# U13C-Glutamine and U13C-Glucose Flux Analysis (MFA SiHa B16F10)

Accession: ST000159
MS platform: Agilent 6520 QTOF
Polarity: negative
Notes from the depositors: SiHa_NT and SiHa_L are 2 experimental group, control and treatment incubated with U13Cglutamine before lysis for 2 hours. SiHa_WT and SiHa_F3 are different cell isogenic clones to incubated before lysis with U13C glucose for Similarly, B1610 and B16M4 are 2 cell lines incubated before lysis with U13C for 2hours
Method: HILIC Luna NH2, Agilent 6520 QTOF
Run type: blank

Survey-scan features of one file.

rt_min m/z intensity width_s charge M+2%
2.20 459.275 1.4e3 10 - -
2.20 541.277 1.2e3 20 1 -
2.20 523.284 1.2e3 10 - -
2.20 449.258 1.2e3 11 - -
2.20 701.380 9.8e2 32 - -
2.20 235.111 9.6e2 17 - -
2.20 645.342 9.1e2 21 - -
2.22 407.201 2.0e3 16 - -
2.22 396.348 2.0e3 21 1 -
2.22 152.932 1.6e3 27 - -
2.22 304.170 1.5e3 32 - -
2.22 449.246 1.5e3 10 - -
2.22 235.113 1.2e3 12 - -
2.22 525.274 1.2e3 16 - -
2.22 529.257 1.1e3 22 - -
2.22 553.292 1.0e3 10 - -
2.22 392.278 1.0e3 7 - -
2.22 569.299 9.7e2 7 - -
2.22 217.104 9.4e2 33 - -
2.22 401.194 9.2e2 6 - -
2.24 487.255 1.2e3 5 - -
2.24 393.199 1.2e3 16 - -
2.24 591.322 1.0e3 28 - -
2.24 641.341 1.0e3 11 - -
2.24 494.280 9.5e2 18 - -
2.24 499.256 9.2e2 12 - -
2.25 475.291 1.8e3 27 - -
2.25 489.265 1.7e3 10 - -
2.25 481.238 1.6e3 18 - -
2.25 443.164 1.6e3 4 - -
2.25 319.147 1.2e3 25 - -
2.25 433.243 1.2e3 14 - -
2.25 643.354 1.2e3 19 - -
2.25 567.295 1.2e3 16 - -
2.25 421.219 1.1e3 14 - -
2.25 357.179 9.9e2 5 - -
2.25 563.283 9.7e2 15 - -
2.25 581.308 9.7e2 11 - -
2.25 597.318 9.2e2 10 - -
2.27 150.935 1.9e3 19 - -
